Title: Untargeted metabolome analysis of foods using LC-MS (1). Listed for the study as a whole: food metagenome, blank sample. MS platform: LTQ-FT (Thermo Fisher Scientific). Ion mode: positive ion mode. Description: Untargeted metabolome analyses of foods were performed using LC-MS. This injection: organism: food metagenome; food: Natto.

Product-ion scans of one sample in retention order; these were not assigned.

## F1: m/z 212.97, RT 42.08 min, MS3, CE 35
185.0226 : 100%

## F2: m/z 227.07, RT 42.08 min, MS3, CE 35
170.9615 : 5%
199.1021 : 100%

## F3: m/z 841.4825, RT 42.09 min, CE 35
351.3616 : 2%
352.2780 : 1%
536.4724 : 1%
563.4233 : 15%
564.4371 : 28%
565.4990 : 9%
629.4071 : 34%
630.3958 : 100%
631.3907 : 48%

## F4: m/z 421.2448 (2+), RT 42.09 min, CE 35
185.1040 : 8%
213.0263 : 27%
214.0600 : 2%
279.1450 : 41%
280.2292 : 4%
315.2617 : 28%
330.6754 : 2%
351.2651 : 1%
448.3719 : 1%
532.3464 : 2%
563.3882 : 97%
564.3817 : 24%
629.3994 : 100%
630.4819 : 27%
660.5698 : 3%
661.5667 : 1%

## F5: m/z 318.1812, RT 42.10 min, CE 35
187.9934 : 15%
205.0149 : 100%
272.1320 : 3%
300.1536 : 6%
301.1828 : 14%

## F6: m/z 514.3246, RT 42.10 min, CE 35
169.0481 : 6%
300.2628 : 100%
383.2330 : 4%
496.3216 : 6%

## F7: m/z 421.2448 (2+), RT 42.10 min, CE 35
185.0653 : 12%
186.1898 : 3%
213.0401 : 32%
214.1277 : 8%
279.1386 : 47%
280.2581 : 15%
315.4662 : 39%
330.6587 : 2%
331.2739 : 2%
412.5158 : 3%
532.3669 : 3%
563.4278 : 100%
564.4360 : 78%
565.3840 : 4%
629.4227 : 99%
630.4310 : 93%
631.4272 : 4%
660.5840 : 4%

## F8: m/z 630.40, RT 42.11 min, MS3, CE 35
227.2176 : 5%
252.1623 : 6%
253.8778 : 5%
255.0184 : 3%
279.1596 : 11%
280.1914 : 4%
323.2018 : 39%
324.1975 : 35%
351.2357 : 99%
352.1951 : 100%
353.2631 : 5%
448.4028 : 4%
467.4864 : 9%
532.5673 : 5%
533.4051 : 20%
542.4814 : 3%
543.4340 : 6%
612.4911 : 3%

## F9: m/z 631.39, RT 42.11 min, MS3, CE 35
196.6960 : 3%
226.1168 : 4%
227.3436 : 3%
254.2182 : 12%
255.3583 : 3%
279.0738 : 3%
280.2437 : 15%
281.2517 : 4%
323.2795 : 32%
324.1389 : 28%
325.2747 : 30%
351.2099 : 55%
352.2176 : 100%
353.2805 : 71%
468.5014 : 7%
533.3355 : 6%
534.4471 : 7%
613.4590 : 9%

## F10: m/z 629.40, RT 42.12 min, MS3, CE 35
226.1147 : 4%
252.0815 : 4%
253.6113 : 2%
254.3177 : 2%
279.2021 : 5%
323.2733 : 40%
324.2899 : 2%
333.0584 : 2%
351.2032 : 100%
352.5323 : 2%
420.2482 : 1%
448.2352 : 1%
466.4142 : 6%
532.3320 : 11%
542.3652 : 5%

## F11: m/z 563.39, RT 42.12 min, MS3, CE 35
252.0827 : 4%
254.1535 : 2%
269.3663 : 3%
323.3260 : 17%
351.3276 : 61%
353.0995 : 2%
365.0883 : 2%
422.3370 : 6%
434.3894 : 6%
446.3183 : 2%
449.5018 : 7%
450.3364 : 73%
464.3380 : 9%
466.3283 : 13%
474.3213 : 3%
518.4041 : 3%
535.4383 : 100%
545.4159 : 11%

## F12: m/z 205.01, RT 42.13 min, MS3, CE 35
187.9997 : 100%

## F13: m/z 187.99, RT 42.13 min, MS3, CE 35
144.0278 : 13%
146.0638 : 100%
169.8700 : 4%

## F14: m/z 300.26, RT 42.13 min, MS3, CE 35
140.9538 : 19%
168.9286 : 100%
187.1695 : 3%
203.0400 : 9%
282.2125 : 11%

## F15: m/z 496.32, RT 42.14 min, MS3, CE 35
155.1339 : 2%
169.1886 : 5%
186.2359 : 2%
249.9982 : 2%
282.3665 : 1%
294.2877 : 2%
338.1683 : 2%
339.3144 : 1%
365.1036 : 8%
383.3890 : 5%
409.1860 : 1%
433.3067 : 3%
450.4564 : 4%
452.2190 : 12%
460.2619 : 3%
468.4114 : 10%
478.3183 : 100%

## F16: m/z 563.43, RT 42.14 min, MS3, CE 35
254.1350 : 2%
267.2054 : 2%
269.1712 : 1%
323.2800 : 14%
351.2436 : 45%
422.3105 : 2%
434.3581 : 3%
438.2878 : 3%
449.3062 : 4%
450.3061 : 55%
464.3080 : 8%
466.3497 : 7%
474.2713 : 4%
518.2724 : 3%
519.5166 : 2%
535.4481 : 100%
536.6032 : 4%
545.4848 : 6%

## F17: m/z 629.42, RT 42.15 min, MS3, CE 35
226.1892 : 6%
227.1926 : 1%
252.1066 : 5%
279.1368 : 7%
280.2097 : 2%
323.3024 : 45%
324.2969 : 3%
351.2271 : 100%
352.2050 : 9%
420.4406 : 2%
448.1409 : 2%
466.3156 : 5%
532.3503 : 13%
533.2457 : 1%
541.9396 : 1%
542.5401 : 5%

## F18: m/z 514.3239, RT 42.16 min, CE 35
168.9998 : 5%
300.1696 : 100%
383.2197 : 5%
478.4718 : 1%
496.2578 : 9%

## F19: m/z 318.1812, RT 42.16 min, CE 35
188.1003 : 13%
204.9834 : 100%
272.1569 : 3%
300.1335 : 6%
301.1964 : 7%

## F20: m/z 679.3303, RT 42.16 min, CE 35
302.1212 : 7%
362.2501 : 8%
401.2017 : 14%
419.2323 : 8%
431.1773 : 33%
433.1708 : 10%
484.2249 : 6%
485.3051 : 5%
502.2558 : 10%
503.2354 : 7%
512.2010 : 10%
520.2429 : 15%
530.2226 : 67%
548.2017 : 100%
580.3970 : 7%
633.4608 : 8%
643.3653 : 10%
661.3580 : 43%

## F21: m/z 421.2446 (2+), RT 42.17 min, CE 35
185.1093 : 10%
186.1303 : 2%
213.0006 : 36%
214.1609 : 10%
279.1303 : 52%
280.1472 : 14%
315.4463 : 32%
331.0140 : 4%
351.3005 : 2%
532.4142 : 3%
563.3943 : 100%
564.3956 : 83%
565.4945 : 6%
629.4894 : 96%
630.4424 : 82%
631.4764 : 7%
660.5677 : 3%
661.4114 : 3%

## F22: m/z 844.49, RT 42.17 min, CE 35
352.2224 : 2%
537.4018 : 1%
563.4302 : 8%
564.4141 : 18%
565.4265 : 26%
566.5519 : 8%
629.4354 : 14%
630.4610 : 57%
631.4190 : 100%
632.3864 : 32%
825.5911 : 1%

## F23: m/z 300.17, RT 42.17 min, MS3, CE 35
140.9998 : 19%
168.9700 : 100%
187.1173 : 3%
203.0688 : 8%
282.2345 : 7%

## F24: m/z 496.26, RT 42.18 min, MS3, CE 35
282.1948 : 6%
294.2479 : 1%
300.4226 : 2%
348.5053 : 5%
349.3045 : 1%
354.1259 : 1%
365.0470 : 7%
367.4280 : 1%
383.2260 : 4%
434.3498 : 2%
436.4345 : 3%
450.3148 : 7%
452.4898 : 12%
459.9934 : 1%
468.4175 : 16%
478.2560 : 100%
479.1594 : 6%

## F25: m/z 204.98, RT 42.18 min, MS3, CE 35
188.0778 : 100%

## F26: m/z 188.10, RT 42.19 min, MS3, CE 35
144.0704 : 12%
146.0462 : 100%
169.9692 : 5%

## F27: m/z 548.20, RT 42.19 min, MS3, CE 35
229.1587 : 3%
286.2171 : 14%
302.1703 : 3%
362.2073 : 8%
383.1879 : 5%
386.1484 : 4%
401.2098 : 11%
413.1485 : 3%
431.2662 : 30%
445.1379 : 9%
473.1240 : 8%
484.2424 : 5%
485.2682 : 4%
502.2749 : 12%
503.3313 : 12%
512.2473 : 13%
520.3321 : 11%
530.2626 : 100%

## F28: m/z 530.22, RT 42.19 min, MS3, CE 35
219.1015 : 4%
247.1117 : 7%
320.2052 : 16%
337.1602 : 8%
365.0671 : 26%
383.1440 : 31%
385.1174 : 11%
413.1129 : 27%
427.1093 : 3%
431.2123 : 58%
433.3978 : 3%
457.3169 : 14%
467.1563 : 21%
473.3461 : 6%
484.1808 : 77%
485.1818 : 49%
502.2943 : 100%
512.0770 : 89%

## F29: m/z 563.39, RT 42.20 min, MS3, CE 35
252.2193 : 3%
254.2388 : 2%
269.2789 : 3%
323.2980 : 20%
351.2068 : 61%
365.5026 : 3%
422.5072 : 3%
434.4517 : 7%
450.3167 : 71%
464.3464 : 13%
466.3768 : 12%
467.5945 : 3%
490.7221 : 3%
494.3932 : 2%
519.6255 : 5%
535.3970 : 100%
536.0025 : 2%
545.2552 : 11%

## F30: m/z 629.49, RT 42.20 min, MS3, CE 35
226.1155 : 6%
252.0954 : 7%
254.0419 : 2%
279.0764 : 12%
280.1828 : 3%
323.2415 : 56%
324.2036 : 9%
333.1537 : 2%
351.1719 : 100%
352.3209 : 30%
420.2838 : 2%
448.4969 : 5%
466.5215 : 7%
532.2465 : 10%
533.3130 : 5%
542.2569 : 2%
543.5661 : 1%
611.5744 : 3%

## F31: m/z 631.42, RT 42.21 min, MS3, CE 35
195.1180 : 5%
227.1935 : 7%
237.2889 : 5%
254.1851 : 8%
279.0525 : 12%
281.2383 : 9%
323.3931 : 36%
324.3438 : 45%
325.2473 : 30%
326.0536 : 4%
351.2537 : 62%
352.2591 : 81%
353.2298 : 100%
354.3756 : 5%
467.8334 : 8%
468.5508 : 5%
533.4064 : 6%
534.4923 : 32%

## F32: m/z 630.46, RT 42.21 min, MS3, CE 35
226.1682 : 5%
252.1211 : 6%
253.1623 : 5%
255.0452 : 7%
279.1693 : 7%
280.2806 : 12%
323.2311 : 60%
324.3001 : 64%
325.3939 : 13%
351.2287 : 97%
352.2468 : 100%
353.3044 : 33%
466.5715 : 5%
467.2995 : 6%
468.2501 : 4%
533.3516 : 8%
534.3696 : 11%
543.3871 : 8%

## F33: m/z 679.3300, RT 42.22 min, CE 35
302.1078 : 6%
362.1571 : 9%
401.0851 : 14%
419.2646 : 10%
431.1897 : 40%
433.1322 : 8%
502.2336 : 9%
503.2360 : 10%
512.2218 : 11%
514.1955 : 6%
520.3379 : 16%
530.2651 : 71%
548.2209 : 100%
580.3016 : 9%
633.4742 : 7%
643.3556 : 11%
660.7786 : 6%
661.4604 : 39%

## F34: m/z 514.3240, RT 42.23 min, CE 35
169.0154 : 5%
286.2321 : 2%
300.1505 : 100%
383.1896 : 5%
478.4143 : 1%
496.2910 : 8%

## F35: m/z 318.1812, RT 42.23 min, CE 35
188.0460 : 14%
205.0761 : 100%
272.2167 : 3%
300.1952 : 6%
301.1942 : 4%

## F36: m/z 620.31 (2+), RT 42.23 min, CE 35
183.1614 : 5%
211.1135 : 25%
279.2228 : 80%
297.1093 : 9%
324.1060 : 5%
341.6350 : 3%
342.2433 : 59%
392.2663 : 5%
410.2037 : 100%
439.3719 : 9%
488.3798 : 6%
507.9464 : 5%
533.4307 : 3%
601.3137 : 5%
602.3549 : 9%
611.0037 : 3%
851.5195 : 3%
1014.6238 : 8%

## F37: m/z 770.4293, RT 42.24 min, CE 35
299.9434 : 14%
314.3515 : 7%
395.2430 : 17%
413.1796 : 50%
473.2313 : 19%
480.4785 : 8%
498.4620 : 11%
508.3522 : 18%
526.3189 : 81%
540.4409 : 14%
568.2948 : 7%
586.3694 : 100%
639.4421 : 97%
653.4954 : 12%
735.0248 : 10%
751.9493 : 8%
752.6401 : 13%
753.4759 : 11%

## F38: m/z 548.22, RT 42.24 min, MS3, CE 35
246.9830 : 3%
262.9468 : 4%
286.1091 : 9%
302.1378 : 6%
320.1993 : 7%
362.1430 : 7%
401.1356 : 14%
403.2380 : 5%
431.2218 : 27%
445.2519 : 9%
449.3349 : 4%
473.3556 : 8%
484.1808 : 6%
502.2756 : 7%
503.2728 : 6%
512.2920 : 15%
520.4102 : 16%
530.2241 : 100%

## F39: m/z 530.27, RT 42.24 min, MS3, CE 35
247.2372 : 4%
320.1546 : 10%
358.1838 : 6%
365.0313 : 24%
383.2856 : 18%
385.2476 : 6%
413.0532 : 21%
427.1373 : 4%
431.2195 : 36%
455.2451 : 5%
457.2209 : 4%
467.2289 : 16%
473.4925 : 5%
484.2750 : 73%
485.2359 : 65%
489.1666 : 5%
502.3282 : 100%
512.1342 : 76%

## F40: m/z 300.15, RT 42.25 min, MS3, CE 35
141.0019 : 19%
168.9470 : 100%
187.0709 : 2%
203.0981 : 6%
282.0820 : 10%

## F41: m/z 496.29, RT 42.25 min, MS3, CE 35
282.2516 : 4%
294.0673 : 3%
308.5599 : 2%
312.2684 : 3%
365.1339 : 12%
383.3300 : 7%
433.3106 : 2%
449.2511 : 7%
450.3397 : 3%
452.5081 : 12%
460.5384 : 2%
468.2976 : 19%
478.3640 : 100%
488.0774 : 6%

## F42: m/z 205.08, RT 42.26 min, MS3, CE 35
188.0226 : 100%

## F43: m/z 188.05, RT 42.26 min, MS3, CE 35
144.0253 : 9%
146.0764 : 100%
170.1085 : 3%

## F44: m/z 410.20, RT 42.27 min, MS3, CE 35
153.1171 : 1%
165.0543 : 5%
181.1590 : 7%
182.1537 : 13%
200.9423 : 10%
229.1037 : 37%
247.4755 : 3%
279.2291 : 100%
362.5120 : 2%
392.3315 : 11%
393.2986 : 13%

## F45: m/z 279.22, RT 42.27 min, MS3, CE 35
182.1414 : 100%
233.2296 : 86%
261.1516 : 85%
262.1913 : 9%

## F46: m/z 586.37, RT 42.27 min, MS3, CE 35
227.0627 : 5%
259.3042 : 2%
356.2595 : 23%
360.1474 : 1%
386.8041 : 3%
427.3495 : 13%
439.1174 : 1%
441.3519 : 1%
451.5897 : 2%
455.3239 : 100%
473.3555 : 2%
489.6509 : 2%
499.3336 : 2%
522.5479 : 1%
540.5035 : 7%
568.4160 : 17%

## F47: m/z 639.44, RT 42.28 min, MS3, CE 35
227.1074 : 9%
300.3819 : 8%
356.2755 : 31%
393.1084 : 6%
395.0797 : 11%
411.3328 : 8%
455.3116 : 38%
477.2088 : 8%
492.4094 : 9%
508.4000 : 7%
522.2951 : 13%
526.3808 : 37%
540.3627 : 28%
593.7365 : 7%
594.5662 : 8%
603.5576 : 18%
611.4328 : 100%
621.3670 : 80%

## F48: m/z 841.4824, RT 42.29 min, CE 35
351.2552 : 3%
450.4076 : 1%
535.5096 : 2%
563.4316 : 29%
629.3888 : 100%

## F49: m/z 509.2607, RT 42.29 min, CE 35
166.0904 : 3%
187.1861 : 9%
197.0271 : 1%
213.1288 : 1%
215.0321 : 31%
231.0375 : 13%
259.0847 : 5%
277.1677 : 100%
278.2579 : 2%
295.1425 : 91%
296.2656 : 2%
316.2189 : 1%
326.1556 : 2%
344.1847 : 96%
473.2133 : 2%
491.1689 : 17%
499.7552 : 1%

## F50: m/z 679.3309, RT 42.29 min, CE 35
302.0875 : 9%
362.2446 : 6%
401.2941 : 13%
419.1912 : 9%
431.2020 : 32%
433.1929 : 7%
484.2560 : 5%
485.2742 : 5%
502.3083 : 14%
503.2614 : 9%
512.2540 : 7%
520.3510 : 18%
530.2256 : 68%
548.1931 : 100%
580.2742 : 7%
633.4165 : 6%
643.3096 : 9%
661.3488 : 39%

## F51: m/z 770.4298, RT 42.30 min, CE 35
356.1968 : 2%
395.0834 : 3%
413.1038 : 7%
455.2335 : 8%
473.2949 : 5%
492.3114 : 2%
498.2490 : 7%
508.2705 : 6%
526.3203 : 24%
540.3062 : 9%
556.2739 : 2%
586.4506 : 58%
611.5200 : 2%
621.2447 : 3%
639.3516 : 100%
653.3339 : 2%
705.5070 : 3%
752.3980 : 21%

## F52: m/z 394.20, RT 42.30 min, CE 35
155.9477 : 1%
166.0842 : 3%
201.1241 : 22%
217.1635 : 2%
229.0466 : 100%
234.7627 : 2%
247.1043 : 7%
263.0582 : 50%
281.2756 : 3%
348.2154 : 2%
376.2248 : 16%
384.8947 : 4%

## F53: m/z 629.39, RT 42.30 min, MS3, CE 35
226.1491 : 3%
252.2290 : 4%
254.1284 : 3%
279.1972 : 11%
323.2740 : 42%
351.2872 : 100%
378.4242 : 1%
420.2338 : 1%
448.4106 : 3%
466.3738 : 5%
532.3902 : 12%
542.2921 : 4%
611.4995 : 3%

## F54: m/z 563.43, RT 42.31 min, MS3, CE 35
225.9738 : 3%
252.2353 : 4%
253.9931 : 2%
269.0849 : 3%
323.2067 : 12%
351.2962 : 72%
422.3651 : 3%
434.3699 : 5%
436.5436 : 3%
448.2391 : 2%
449.3853 : 4%
450.4156 : 72%
464.3906 : 10%
466.3549 : 11%
518.3284 : 3%
519.5923 : 4%
535.4612 : 100%
545.4057 : 10%

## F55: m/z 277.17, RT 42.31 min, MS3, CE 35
166.1105 : 26%
231.1007 : 100%
232.0359 : 2%
240.9963 : 3%
259.1028 : 60%

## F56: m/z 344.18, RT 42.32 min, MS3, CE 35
142.3126 : 1%
187.0968 : 24%
197.0304 : 7%
214.9973 : 100%
231.0976 : 1%
308.4785 : 2%
316.0181 : 8%
326.1703 : 18%
327.2825 : 2%

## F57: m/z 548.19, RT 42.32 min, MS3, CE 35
247.1108 : 2%
286.1636 : 10%
302.2241 : 6%
320.1085 : 8%
362.2158 : 5%
383.0466 : 3%
401.1198 : 9%
403.1034 : 3%
413.0794 : 3%
431.1334 : 36%
445.2556 : 9%
473.1417 : 8%
484.2988 : 5%
502.1437 : 9%
503.2552 : 9%
512.2616 : 9%
520.2582 : 10%
530.3074 : 100%

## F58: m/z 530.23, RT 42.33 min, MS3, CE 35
246.9832 : 12%
320.1980 : 26%
337.4398 : 6%
355.1444 : 8%
365.0804 : 25%
383.2010 : 48%
385.0352 : 12%
413.0509 : 41%
431.1631 : 53%
456.6321 : 8%
457.3925 : 9%
467.0479 : 10%
484.2866 : 100%
485.2485 : 79%
501.6140 : 7%
502.2698 : 91%
512.2040 : 73%
513.4503 : 7%

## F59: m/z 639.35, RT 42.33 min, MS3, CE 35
227.1322 : 8%
300.2051 : 5%
356.2801 : 27%
395.0551 : 12%
427.3575 : 6%
451.2721 : 5%
455.3316 : 20%
479.4669 : 6%
492.0549 : 17%
508.3619 : 7%
522.2831 : 14%
526.3053 : 28%
540.4919 : 19%
568.8195 : 5%
594.4128 : 9%
603.2650 : 15%
611.4073 : 100%
621.4155 : 98%

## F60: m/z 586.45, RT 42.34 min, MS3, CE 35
227.0923 : 7%
259.1005 : 1%
342.0779 : 3%
356.1779 : 17%
360.0982 : 3%
368.4131 : 1%
386.3520 : 2%
427.3231 : 18%
437.2328 : 2%
455.2361 : 100%
499.3586 : 2%
540.4678 : 3%
550.5681 : 1%
568.4166 : 14%

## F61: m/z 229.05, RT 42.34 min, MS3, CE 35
185.5636 : 21%
186.8119 : 12%
201.2143 : 100%

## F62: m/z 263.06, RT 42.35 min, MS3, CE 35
119.9934 : 43%
191.1280 : 23%
235.2184 : 100%
245.7184 : 3%

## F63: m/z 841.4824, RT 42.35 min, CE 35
351.2914 : 2%
450.4282 : 1%
535.5309 : 2%
563.3932 : 27%
629.3964 : 100%

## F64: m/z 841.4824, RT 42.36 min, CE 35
351.2386 : 2%
450.3037 : 1%
535.3569 : 2%
563.4129 : 28%
564.4742 : 7%
629.3848 : 100%
630.4284 : 31%

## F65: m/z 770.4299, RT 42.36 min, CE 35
356.2425 : 3%
413.3145 : 2%
455.3087 : 7%
473.1707 : 3%
508.3174 : 2%
512.4596 : 1%
522.3077 : 2%
526.3488 : 8%
540.4374 : 9%
544.3137 : 1%
586.4220 : 63%
611.4079 : 3%
621.3856 : 3%
639.3686 : 100%
653.4710 : 1%
752.5085 : 15%

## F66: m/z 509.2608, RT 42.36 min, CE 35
187.1061 : 7%
197.0521 : 1%
215.0609 : 31%
231.0802 : 8%
259.0983 : 5%
277.1595 : 100%
295.0661 : 81%
316.1258 : 3%
326.0978 : 4%
344.1970 : 96%
374.8147 : 1%
463.2572 : 3%
483.6663 : 1%
485.7707 : 1%
491.1804 : 23%
500.4388 : 2%

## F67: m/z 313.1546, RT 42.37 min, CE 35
102.9710 : 2%
119.9532 : 100%
165.9908 : 47%
267.1481 : 19%
295.0265 : 9%
296.2076 : 4%

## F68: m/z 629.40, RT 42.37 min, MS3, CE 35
226.1819 : 3%
252.2360 : 4%
254.0684 : 3%
279.2258 : 7%
323.3173 : 44%
351.2296 : 100%
378.2021 : 1%
420.4189 : 2%
448.4193 : 3%
466.3471 : 7%
532.4566 : 7%
542.3605 : 5%
611.4438 : 2%

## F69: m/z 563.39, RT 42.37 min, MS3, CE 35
194.0369 : 1%
252.2228 : 4%
254.1704 : 2%
269.2346 : 2%
323.2536 : 13%
351.1987 : 63%
353.2531 : 2%
365.2972 : 1%
422.4080 : 3%
434.4403 : 4%
450.3557 : 69%
464.3717 : 10%
466.3275 : 7%
518.3293 : 2%
519.5560 : 2%
528.6361 : 1%
535.4169 : 100%
545.5472 : 9%

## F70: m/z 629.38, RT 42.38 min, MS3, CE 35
226.1495 : 5%
236.1474 : 1%
252.1734 : 5%
254.2105 : 2%
279.1660 : 8%
323.2347 : 44%
351.2504 : 100%
352.3006 : 1%
420.3630 : 2%
448.3218 : 3%
466.2569 : 8%
532.3213 : 9%
542.3390 : 4%
611.3674 : 2%

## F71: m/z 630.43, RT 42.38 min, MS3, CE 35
226.2982 : 3%
253.0240 : 3%
254.0585 : 5%
279.1122 : 9%
280.1740 : 4%
323.2568 : 39%
324.3159 : 34%
351.2214 : 94%
352.2512 : 100%
420.3547 : 3%
421.2929 : 2%
449.4012 : 8%
466.5168 : 4%
467.4167 : 6%
532.2733 : 11%
533.2793 : 9%
543.5203 : 5%
612.4150 : 5%

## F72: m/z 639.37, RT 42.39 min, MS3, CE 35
227.1472 : 17%
356.3233 : 16%
395.2397 : 7%
437.3650 : 5%
455.3068 : 35%
476.9838 : 5%
492.2668 : 11%
504.4967 : 5%
506.3276 : 5%
510.2247 : 5%
522.2842 : 16%
524.2608 : 8%
526.3775 : 30%
540.3367 : 21%
593.3730 : 6%
603.3184 : 10%
611.4302 : 71%
621.3508 : 100%

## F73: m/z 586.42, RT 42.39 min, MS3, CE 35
199.0890 : 1%
227.1426 : 7%
229.0006 : 2%
342.0492 : 2%
356.2601 : 25%
357.9009 : 2%
360.1595 : 3%
368.2028 : 2%
386.1224 : 2%
421.2903 : 1%
427.2952 : 16%
455.2638 : 100%
568.3570 : 9%

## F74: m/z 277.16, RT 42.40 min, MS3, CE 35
120.0088 : 2%
166.0899 : 24%
231.1277 : 100%
241.1355 : 3%
258.9807 : 66%
